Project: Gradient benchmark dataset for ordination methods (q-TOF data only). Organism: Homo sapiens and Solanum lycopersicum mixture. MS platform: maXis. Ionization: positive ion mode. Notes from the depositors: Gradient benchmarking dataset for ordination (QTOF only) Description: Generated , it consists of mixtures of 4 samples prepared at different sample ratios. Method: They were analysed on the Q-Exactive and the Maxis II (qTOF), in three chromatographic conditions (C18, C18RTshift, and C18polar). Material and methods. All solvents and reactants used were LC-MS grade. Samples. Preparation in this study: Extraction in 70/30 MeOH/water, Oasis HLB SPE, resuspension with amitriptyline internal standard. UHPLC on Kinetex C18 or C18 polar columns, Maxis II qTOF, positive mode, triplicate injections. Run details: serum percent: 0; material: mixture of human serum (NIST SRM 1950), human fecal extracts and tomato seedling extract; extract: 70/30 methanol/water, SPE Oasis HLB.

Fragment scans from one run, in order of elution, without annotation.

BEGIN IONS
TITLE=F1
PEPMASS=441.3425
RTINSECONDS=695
109.1025 44
158.0023 47
158.0323 999
159.0357 77
160.0477 57
176.0466 75
199.0746 206
303.2698 40
305.2808 500
306.2797 121
END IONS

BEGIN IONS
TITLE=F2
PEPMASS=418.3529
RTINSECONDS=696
136.0509 286
137.0586 762
138.0657 385
150.0673 146
175.0750 114
177.0905 999
178.0937 130
191.1069 88
400.3332 790
401.3375 193
END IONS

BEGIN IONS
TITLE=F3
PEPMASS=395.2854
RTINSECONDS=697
116.9756 245
148.9608 205
149.0092 190
170.9953 226
173.0091 291
174.9895 999
176.9860 233
177.0040 297
185.0112 265
189.0053 679
END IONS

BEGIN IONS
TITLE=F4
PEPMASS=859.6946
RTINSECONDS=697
440.3258 524
441.3331 999
442.3363 269
443.3412 41
485.3596 37
856.6481 33
857.6613 149
END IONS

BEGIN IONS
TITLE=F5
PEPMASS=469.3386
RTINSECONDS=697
187.0370 999
188.0403 112
205.0472 29
213.0885 45
END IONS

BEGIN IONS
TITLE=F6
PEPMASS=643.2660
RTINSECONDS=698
166.9883 384
217.0351 441
359.2508 400
405.2083 420
485.3486 384
611.2202 388
625.4359 571
640.4225 416
641.4027 849
641.5042 999
END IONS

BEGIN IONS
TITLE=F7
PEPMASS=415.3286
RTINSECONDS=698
137.0567 316
157.1010 368
159.1186 291
175.1093 235
177.0917 407
253.1937 999
271.2054 790
331.2185 244
400.3325 349
413.3187 276
END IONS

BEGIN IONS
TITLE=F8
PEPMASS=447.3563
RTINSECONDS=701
123.0799 84
149.0950 89
150.0681 84
151.0736 999
152.0793 74
165.0903 317
177.0902 120
191.1057 235
192.1101 82
205.1219 103
END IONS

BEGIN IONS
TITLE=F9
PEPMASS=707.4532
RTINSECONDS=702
107.0850 44
184.0727 999
185.0755 191
193.1212 121
211.1341 92
212.1367 44
285.1675 47
335.2590 121
336.2617 25
545.3847 57
END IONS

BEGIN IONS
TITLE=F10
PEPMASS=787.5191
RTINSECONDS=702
184.0724 999
185.0745 133
189.1140 76
273.1845 103
291.1901 76
335.2612 130
365.2434 55
625.4365 104
784.4694 121
785.4677 100
END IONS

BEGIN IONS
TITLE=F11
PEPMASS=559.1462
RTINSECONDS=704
225.0593 551
227.0463 733
271.0646 564
301.0554 765
357.0697 688
358.0688 999
END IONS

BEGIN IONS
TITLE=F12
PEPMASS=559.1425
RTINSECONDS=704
135.1161 481
224.0648 306
225.0490 434
227.0363 999
227.0637 361
287.0092 470
299.0636 722
301.0506 456
357.0698 477
375.0735 303
END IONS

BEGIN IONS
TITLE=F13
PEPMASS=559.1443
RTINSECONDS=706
223.0656 467
224.0643 601
225.0550 999
226.0439 632
227.0443 472
287.0025 848
301.0608 915
356.0690 556
357.0687 789
358.0663 405
END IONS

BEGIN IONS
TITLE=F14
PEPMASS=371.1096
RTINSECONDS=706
167.0557 156
266.9973 423
268.9802 388
281.0509 130
283.0360 215
285.0093 999
286.0074 281
299.0643 748
300.0590 129
303.0176 355
END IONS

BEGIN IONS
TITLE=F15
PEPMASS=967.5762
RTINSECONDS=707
187.1436 317
449.3635 345
659.3285 353
659.3522 436
711.3152 947
712.3240 658
827.4962 999
END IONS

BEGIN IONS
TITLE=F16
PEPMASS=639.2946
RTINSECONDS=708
465.2282 202
480.2566 91
503.2366 110
521.2516 77
565.2426 999
566.2513 386
567.2509 114
580.2684 288
581.2725 124
607.2420 88
END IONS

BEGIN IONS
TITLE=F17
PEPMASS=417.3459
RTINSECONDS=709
133.1013 107
151.0748 245
159.1163 175
161.1319 716
173.1346 174
191.1076 113
255.2097 999
256.2139 302
273.2227 894
274.2258 333
END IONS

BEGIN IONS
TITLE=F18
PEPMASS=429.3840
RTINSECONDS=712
109.1016 87
120.0815 75
149.0950 999
150.0966 96
151.0730 114
161.0993 64
165.0923 172
174.9942 52
189.1318 105
427.3014 61
END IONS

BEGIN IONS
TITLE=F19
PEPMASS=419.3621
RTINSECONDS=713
109.0628 44
121.0635 38
136.0509 77
137.0595 999
138.0641 112
163.0735 145
177.0907 837
178.0938 129
191.1054 391
192.1104 38
END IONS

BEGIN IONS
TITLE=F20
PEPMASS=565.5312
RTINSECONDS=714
111.1166 182
121.1008 306
135.1167 440
149.1307 299
153.1268 211
163.1475 212
247.2425 634
265.2517 999
266.2558 205
529.4954 200
END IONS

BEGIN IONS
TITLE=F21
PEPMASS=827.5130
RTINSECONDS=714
331.1892 260
332.1940 142
335.2542 88
519.2943 999
520.2939 235
549.2629 339
550.2715 151
665.4390 99
729.4157 117
809.4833 125
END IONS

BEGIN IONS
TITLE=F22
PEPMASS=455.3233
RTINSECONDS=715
85.0280 32
109.1051 29
165.0884 46
173.0192 999
174.0264 63
191.0324 36
209.0735 33
227.1970 51
256.2402 29
END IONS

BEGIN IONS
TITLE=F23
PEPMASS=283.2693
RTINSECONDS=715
93.0691 931
95.0849 832
97.0630 375
97.1006 369
107.0837 932
109.0989 433
111.0816 453
121.1003 753
135.1151 999
149.1325 522
END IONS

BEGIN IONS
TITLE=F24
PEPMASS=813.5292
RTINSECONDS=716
184.0753 395
202.1577 62
333.2418 67
335.2596 130
519.2930 999
520.2998 177
521.3028 93
535.2927 531
536.2980 136
811.4958 117
END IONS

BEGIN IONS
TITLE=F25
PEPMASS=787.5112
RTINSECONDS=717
184.0730 999
185.0760 102
423.3176 57
493.2776 229
494.2673 53
509.2717 133
519.2941 67
535.2958 67
784.4482 126
785.4710 306
END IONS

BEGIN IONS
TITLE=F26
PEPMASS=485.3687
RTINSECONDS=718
203.0723 497
234.0722 252
263.1588 283
320.2618 247
339.2228 306
441.3529 228
482.3695 502
482.4064 295
483.3746 999
483.4229 429
END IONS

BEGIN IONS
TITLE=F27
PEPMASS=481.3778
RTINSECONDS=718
110.1029 749
153.9915 999
164.0888 949
170.9899 927
209.8797 849
228.8907 792
268.9328 713
304.9653 863
306.9621 713
339.2294 756
END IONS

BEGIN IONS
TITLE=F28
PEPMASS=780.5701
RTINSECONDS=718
146.9811 149
184.0729 999
309.2613 70
310.2585 58
355.2548 60
480.2782 104
481.2757 44
597.4860 63
598.4860 43
721.4711 46
END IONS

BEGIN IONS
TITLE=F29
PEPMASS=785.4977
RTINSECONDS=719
184.0729 999
185.0775 52
317.2101 38
337.2499 30
491.2625 332
492.2617 83
535.2834 79
782.5755 33
783.4816 51
783.6003 32
END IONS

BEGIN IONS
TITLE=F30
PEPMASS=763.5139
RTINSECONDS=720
147.1132 101
184.0733 999
185.0771 368
185.1318 107
277.2130 191
307.2255 789
308.2329 222
351.2491 170
355.2644 138
583.4365 121
END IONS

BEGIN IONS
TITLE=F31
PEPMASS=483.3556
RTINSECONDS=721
85.0295 131
91.0545 140
137.0548 122
148.1266 144
183.0481 150
213.0478 154
219.0190 146
339.2219 180
421.2314 124
481.3672 999
END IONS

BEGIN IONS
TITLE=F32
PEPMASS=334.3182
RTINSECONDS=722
79.0526 504
81.0699 999
95.0858 522
107.0847 482
112.0747 589
121.0651 727
123.1172 495
151.1139 500
152.0998 531
154.1215 540
END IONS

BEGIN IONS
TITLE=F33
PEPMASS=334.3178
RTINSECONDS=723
95.0842 999
98.0599 399
107.0850 755
109.0987 337
121.1011 414
126.0915 344
135.1161 349
154.1206 536
261.2191 333
278.2455 612
END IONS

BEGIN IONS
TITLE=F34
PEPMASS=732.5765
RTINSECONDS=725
184.0733 999
185.0767 125
191.1741 117
262.2537 366
263.2417 124
272.2571 220
280.2632 355
281.2355 106
552.4913 113
553.5040 160
END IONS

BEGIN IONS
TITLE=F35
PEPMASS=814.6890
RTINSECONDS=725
184.0706 399
481.2874 93
481.3685 999
482.3669 493
483.3384 119
519.2930 204
520.3038 95
535.2909 155
536.2867 69
811.5938 72
END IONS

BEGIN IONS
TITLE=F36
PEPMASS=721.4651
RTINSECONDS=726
109.1049 187
184.0737 999
185.0804 230
247.1355 212
465.2061 667
497.3085 908
498.3100 285
597.4821 260
719.4625 207
719.5684 223
END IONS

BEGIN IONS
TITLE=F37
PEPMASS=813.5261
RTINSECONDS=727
184.0736 424
335.2624 133
481.3727 133
482.3711 95
519.2938 999
520.2939 321
533.3391 62
535.2858 427
536.2941 149
811.5955 77
END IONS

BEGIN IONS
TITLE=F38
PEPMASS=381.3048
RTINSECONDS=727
130.9981 535
157.0145 689
170.9956 330
174.9912 843
176.9840 326
185.0118 523
189.0044 999
191.0026 363
199.0264 688
203.0206 456
END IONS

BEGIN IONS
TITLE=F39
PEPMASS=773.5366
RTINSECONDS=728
109.0995 206
175.1477 161
241.1937 243
259.2061 847
261.2167 216
333.2424 529
335.2574 999
336.2601 241
611.4639 931
612.4693 590
END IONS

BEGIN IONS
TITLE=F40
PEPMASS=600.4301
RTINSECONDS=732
163.1124 172
165.0901 473
181.1193 235
203.1421 231
221.1534 999
247.1694 151
287.2006 155
299.2010 154
340.2374 255
440.2922 171
END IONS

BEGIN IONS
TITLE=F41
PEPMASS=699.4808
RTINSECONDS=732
105.0668 62
147.1160 186
171.1175 115
184.0722 999
189.1280 99
207.1363 197
281.1724 310
313.2727 514
519.4086 211
520.4093 114
END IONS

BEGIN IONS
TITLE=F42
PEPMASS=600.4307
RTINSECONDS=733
157.1003 134
165.0900 476
181.1213 118
203.1426 267
221.1534 999
222.1570 125
247.1689 127
287.2000 166
340.2415 196
440.2912 116
END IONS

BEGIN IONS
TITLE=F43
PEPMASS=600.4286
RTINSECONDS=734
145.1007 115
165.0904 498
181.1206 115
203.1423 275
221.1534 999
222.1565 145
247.1686 145
287.1991 129
340.2393 165
440.2923 99
END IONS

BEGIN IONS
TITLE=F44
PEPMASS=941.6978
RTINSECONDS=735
165.0917 56
319.2576 52
320.2674 44
482.3326 999
483.2667 48
483.3406 462
484.3442 132
505.3285 43
657.2643 78
659.3707 51
END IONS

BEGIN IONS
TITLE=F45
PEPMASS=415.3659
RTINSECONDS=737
123.0794 58
151.0748 999
152.0779 93
161.1327 40
177.0904 112
191.1063 308
192.1107 37
205.1229 75
255.2131 30
273.2203 50
END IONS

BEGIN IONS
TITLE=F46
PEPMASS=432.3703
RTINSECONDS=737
150.0659 228
151.0744 999
152.0798 172
164.0831 42
191.1064 330
192.1075 42
205.1193 45
414.3493 497
415.3526 160
416.3530 49
END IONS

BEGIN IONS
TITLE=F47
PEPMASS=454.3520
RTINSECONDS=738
118.0442 145
172.0473 999
190.0605 170
213.0876 314
214.0943 170
223.1037 141
247.0838 145
283.2663 146
305.2841 455
439.3180 262
END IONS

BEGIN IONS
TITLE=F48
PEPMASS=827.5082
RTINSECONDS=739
205.1174 142
305.9732 178
331.1862 337
355.2679 140
519.2970 999
520.2927 278
549.2764 186
729.4161 331
809.4808 513
810.4745 264
END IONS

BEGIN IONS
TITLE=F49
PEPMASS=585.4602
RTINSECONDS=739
109.0998 999
121.1019 427
131.0832 416
133.0998 511
145.1011 911
147.1161 391
159.1168 512
171.1172 471
173.1334 664
335.2569 480
END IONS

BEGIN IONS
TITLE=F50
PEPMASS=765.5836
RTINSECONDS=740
309.2567 165
337.2533 167
339.2655 61
355.2634 696
356.2647 154
357.2782 999
358.2810 202
373.2743 143
729.5441 145
730.5478 80
END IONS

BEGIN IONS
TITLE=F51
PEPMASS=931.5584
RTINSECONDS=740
97.0306 92
365.1072 123
491.2638 177
653.3117 999
654.3201 266
655.3139 124
681.3481 653
682.3527 278
683.3607 119
769.4913 175
END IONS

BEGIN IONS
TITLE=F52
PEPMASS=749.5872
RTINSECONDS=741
147.1159 65
149.1294 56
201.1621 60
215.1780 112
259.2053 61
307.2267 163
335.2557 97
339.2682 76
357.2784 999
358.2827 232
END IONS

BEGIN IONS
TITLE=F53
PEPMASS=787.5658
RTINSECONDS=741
184.0732 999
185.0754 98
253.1443 67
395.2523 140
397.2794 38
415.2760 47
524.5016 159
525.5032 87
526.5084 39
785.4897 62
END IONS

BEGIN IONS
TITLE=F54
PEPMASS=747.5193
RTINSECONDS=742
121.0995 98
147.1152 143
149.1328 82
201.1619 96
215.1777 80
307.2260 264
308.2224 90
335.2616 194
357.2805 999
358.2825 122
END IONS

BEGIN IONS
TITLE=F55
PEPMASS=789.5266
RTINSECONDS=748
133.0992 159
184.0735 580
185.0779 142
219.1753 954
275.2010 351
335.2569 999
336.2653 215
349.2380 219
609.4482 460
787.5469 159
END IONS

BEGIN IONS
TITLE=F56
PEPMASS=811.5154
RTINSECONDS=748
125.0025 56
184.0724 999
185.0771 73
315.1894 74
357.2754 135
399.3284 110
417.3313 58
519.2924 305
520.2966 94
533.2768 97
END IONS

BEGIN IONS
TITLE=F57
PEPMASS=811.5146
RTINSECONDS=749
184.0727 999
185.0750 75
315.1963 148
316.1972 74
357.2813 58
519.2929 543
520.2955 134
533.2657 224
808.5265 83
809.5197 57
END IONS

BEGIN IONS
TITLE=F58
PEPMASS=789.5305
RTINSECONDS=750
184.0726 153
219.1743 999
220.1788 176
275.2004 464
276.2025 105
335.2568 750
336.2617 134
349.2358 212
609.4515 348
610.4548 159
END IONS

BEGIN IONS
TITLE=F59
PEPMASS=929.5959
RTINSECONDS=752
179.1464 130
219.1728 278
257.1908 193
275.2008 720
276.2028 141
313.2737 666
314.2804 183
349.2368 469
587.4669 999
588.4724 391
END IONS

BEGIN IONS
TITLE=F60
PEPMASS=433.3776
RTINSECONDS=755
123.0795 31
150.0671 37
151.0747 999
152.0786 120
177.0904 39
191.1074 196
192.1110 25
205.1239 47
END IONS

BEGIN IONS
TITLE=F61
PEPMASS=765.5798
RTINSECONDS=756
184.0725 719
309.2523 373
335.2570 353
337.2550 410
355.2624 500
356.2710 175
357.2804 724
358.2846 253
373.2729 999
391.2822 416
END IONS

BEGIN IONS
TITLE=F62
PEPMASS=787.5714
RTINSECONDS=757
133.0978 37
149.0970 61
184.0729 999
185.0746 71
275.2012 131
335.2580 127
511.2903 58
524.5045 120
525.5063 139
609.4507 63
END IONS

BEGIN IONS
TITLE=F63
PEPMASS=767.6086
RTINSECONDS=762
135.1155 80
184.0729 380
215.1756 111
229.1997 68
339.2728 106
355.2702 87
357.2787 999
358.2800 292
359.2805 68
375.2882 63
END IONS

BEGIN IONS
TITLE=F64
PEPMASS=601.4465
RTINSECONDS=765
107.0848 171
145.1015 174
159.1165 134
165.0907 546
185.1313 134
203.1426 244
209.1320 167
221.1535 999
222.1554 130
340.2433 131
END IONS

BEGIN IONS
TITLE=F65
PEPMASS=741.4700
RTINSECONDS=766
133.0981 145
184.0735 242
251.1990 116
257.1916 120
277.1736 140
351.2314 166
491.2609 999
492.2833 127
629.4349 577
630.4331 262
END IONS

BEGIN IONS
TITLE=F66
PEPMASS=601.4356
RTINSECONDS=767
133.0989 150
145.0994 139
159.1165 175
165.0907 453
203.1428 304
221.1530 999
222.1574 152
247.1703 179
287.2014 127
340.2402 331
END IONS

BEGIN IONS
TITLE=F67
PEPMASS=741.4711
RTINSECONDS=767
137.0566 48
184.0772 42
215.1783 41
277.1842 50
307.2231 97
469.2761 53
491.2625 999
492.2666 274
493.2677 63
629.4413 88
END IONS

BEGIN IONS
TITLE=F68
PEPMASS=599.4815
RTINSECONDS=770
121.1007 254
145.1000 393
165.0907 779
181.1219 248
203.1420 425
221.1550 999
247.1700 349
286.1908 238
340.2411 234
440.2898 236
END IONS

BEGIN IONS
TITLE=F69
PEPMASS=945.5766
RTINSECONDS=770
121.0947 627
251.2349 596
264.8427 643
369.3433 682
642.3105 604
667.3282 999
668.3240 596
681.3414 814
END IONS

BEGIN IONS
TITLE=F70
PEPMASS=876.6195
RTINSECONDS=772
245.2277 114
262.2538 999
263.2462 99
280.2636 106
516.4315 89
516.4810 289
517.4749 175
518.4927 94
534.4822 213
535.4944 135
END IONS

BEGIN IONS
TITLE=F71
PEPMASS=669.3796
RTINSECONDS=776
286.0309 250
287.0341 45
288.0245 56
306.2791 999
307.2834 338
318.0537 145
346.0864 73
364.0978 97
496.4725 62
622.0297 76
END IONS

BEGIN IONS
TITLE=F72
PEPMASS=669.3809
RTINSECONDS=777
286.0238 170
306.2786 999
307.2814 214
318.0564 107
346.0815 41
364.0905 46
366.0867 31
407.1357 31
622.0226 60
669.3719 62
END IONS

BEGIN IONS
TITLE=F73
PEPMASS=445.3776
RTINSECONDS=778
149.0952 62
164.0816 253
165.0900 999
166.0947 131
177.0884 82
191.1059 75
203.1055 81
205.1220 204
428.3647 328
429.3683 110
END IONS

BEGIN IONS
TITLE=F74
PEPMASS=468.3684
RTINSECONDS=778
157.0701 175
166.0921 234
186.0646 999
196.0651 161
204.0747 224
227.1029 189
305.2793 630
306.2829 328
END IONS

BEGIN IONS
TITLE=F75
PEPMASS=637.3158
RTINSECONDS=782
473.2313 71
549.2835 72
559.1815 66
559.2695 999
560.2717 413
577.2815 65
587.2666 236
588.2657 101
619.2920 626
620.2958 213
END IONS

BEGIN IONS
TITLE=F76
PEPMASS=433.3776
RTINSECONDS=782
151.0757 999
152.0798 200
165.0887 425
166.0963 151
167.0970 59
177.0893 82
191.1087 585
192.1049 138
205.1227 218
219.1353 60
END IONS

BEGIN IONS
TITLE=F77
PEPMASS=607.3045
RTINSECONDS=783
447.2248 90
459.2268 117
460.2191 196
461.2380 178
495.4049 198
505.2519 109
519.2386 84
547.2704 999
548.2726 549
549.2825 110
END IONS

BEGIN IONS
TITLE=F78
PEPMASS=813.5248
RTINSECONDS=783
184.0724 999
185.0724 66
317.2094 70
519.1951 55
519.2948 507
520.2967 140
521.3144 41
535.2889 429
536.2850 120
811.4899 63
END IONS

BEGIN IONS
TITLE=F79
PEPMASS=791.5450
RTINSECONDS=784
121.1004 154
173.1342 168
184.0702 402
259.2076 286
261.2202 181
277.2189 431
335.2575 999
336.2646 373
351.2537 407
611.4670 276
END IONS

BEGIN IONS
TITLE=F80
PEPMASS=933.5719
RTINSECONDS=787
277.2153 727
313.2725 571
314.2742 348
351.2502 741
589.4748 803
629.2800 384
655.3294 997
656.3426 315
681.3453 999
771.4919 529
END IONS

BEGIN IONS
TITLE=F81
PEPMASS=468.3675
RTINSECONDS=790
123.0785 62
160.0772 202
186.0649 999
187.0688 54
197.1890 54
200.0049 47
204.0753 142
305.2825 462
306.2836 87
360.2393 48
END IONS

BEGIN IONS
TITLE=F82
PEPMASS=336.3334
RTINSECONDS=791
95.0838 450
98.0592 564
109.1011 591
123.0775 269
140.1064 234
154.1257 399
170.1561 311
182.1532 313
212.2375 243
280.2599 999
END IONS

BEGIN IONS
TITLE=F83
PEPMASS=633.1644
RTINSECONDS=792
95.0863 966
133.0860 525
223.0614 642
225.0636 661
277.1753 647
299.0600 544
313.2775 806
356.0618 586
357.0645 591
519.3963 999
END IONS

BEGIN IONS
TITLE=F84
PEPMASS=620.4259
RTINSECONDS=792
331.9535 92
393.9719 205
413.9775 124
415.9726 112
455.9872 182
475.9942 185
477.9890 347
540.0065 999
541.0089 92
558.0169 309
END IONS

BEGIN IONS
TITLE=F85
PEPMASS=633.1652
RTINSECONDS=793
223.0618 349
225.0569 395
227.0448 318
285.0134 491
287.0073 395
299.0598 436
356.0712 632
357.0674 999
358.0659 329
519.4037 445
END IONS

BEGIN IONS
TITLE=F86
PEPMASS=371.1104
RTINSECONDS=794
167.0548 183
169.0350 101
266.9994 336
268.9784 264
281.0520 180
283.0340 220
285.0107 999
286.0093 248
299.0611 410
303.0206 161
END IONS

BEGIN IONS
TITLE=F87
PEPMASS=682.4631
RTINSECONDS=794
109.1013 312
138.0544 427
187.1466 297
189.1642 602
191.1785 250
201.1629 557
203.1797 999
215.1794 273
405.3529 510
527.3839 503
END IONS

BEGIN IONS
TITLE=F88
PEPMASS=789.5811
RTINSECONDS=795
184.0730 862
185.0749 261
219.1747 262
337.2732 292
357.2810 229
358.2835 309
359.2873 172
397.2698 860
415.2803 999
611.4655 222
END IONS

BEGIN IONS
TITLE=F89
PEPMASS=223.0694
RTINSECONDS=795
137.9612 181
155.9744 150
169.0348 248
171.0138 230
190.9988 812
207.0340 983
208.0368 213
209.0102 999
210.0033 322
213.0054 187
END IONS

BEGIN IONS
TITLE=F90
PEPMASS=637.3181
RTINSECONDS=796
545.2554 999
546.2610 304
563.2691 173
564.2729 98
573.2529 249
574.2435 111
605.2770 585
606.2795 226
634.1480 187
635.1479 322
END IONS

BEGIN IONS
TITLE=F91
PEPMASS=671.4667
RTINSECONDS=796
213.1007 78
295.2001 83
335.1836 999
336.1857 407
338.2862 94
391.2087 698
392.2244 180
393.2155 107
469.3580 87
669.4761 93
END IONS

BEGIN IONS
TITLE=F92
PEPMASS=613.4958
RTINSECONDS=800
121.1004 391
133.1010 568
135.1165 457
149.1308 567
173.1340 462
259.2054 706
261.2216 580
335.2582 999
337.2754 436
595.4709 339
END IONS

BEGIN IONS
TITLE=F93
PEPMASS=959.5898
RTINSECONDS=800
335.2613 44
336.2675 47
519.2922 72
681.3462 999
682.3508 300
683.3469 68
797.5062 140
798.5179 58
END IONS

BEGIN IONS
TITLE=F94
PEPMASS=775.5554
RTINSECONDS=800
133.0983 137
135.1169 121
147.1158 134
159.1166 139
261.2216 282
335.2566 999
336.2591 233
337.2667 117
369.2452 124
613.4720 208
END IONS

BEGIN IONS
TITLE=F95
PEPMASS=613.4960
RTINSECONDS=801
109.0996 359
135.1165 508
147.1159 408
161.1330 361
173.1318 366
259.2056 485
261.2202 687
335.2573 999
337.2738 411
595.4704 490
END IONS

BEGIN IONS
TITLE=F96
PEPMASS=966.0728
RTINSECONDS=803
261.2231 200
332.1554 199
335.1509 251
335.2568 999
336.2554 195
497.3051 310
659.3563 169
831.4570 309
962.5723 526
963.5730 172
END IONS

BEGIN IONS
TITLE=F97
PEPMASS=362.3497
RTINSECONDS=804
93.0668 292
95.0853 999
98.0595 413
107.0850 301
109.0975 265
123.1160 302
135.1156 279
138.1264 279
152.1054 256
154.1194 291
END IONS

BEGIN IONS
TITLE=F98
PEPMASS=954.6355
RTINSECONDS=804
109.1010 70
259.2069 79
261.2209 271
335.2574 999
336.2617 282
337.2713 148
595.4683 110
613.4786 162
614.4776 109
681.3482 118
END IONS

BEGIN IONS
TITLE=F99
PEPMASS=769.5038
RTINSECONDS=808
91.0393 115
119.0828 108
127.0409 139
184.0475 103
184.0721 999
243.0881 131
357.2876 297
489.2483 176
519.2894 243
767.4670 873
END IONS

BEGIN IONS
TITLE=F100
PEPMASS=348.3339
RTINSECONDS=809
95.0871 396
96.0779 255
109.0671 255
112.0729 883
124.1082 535
138.0935 999
153.1209 258
166.1281 317
194.1498 359
278.2534 405
END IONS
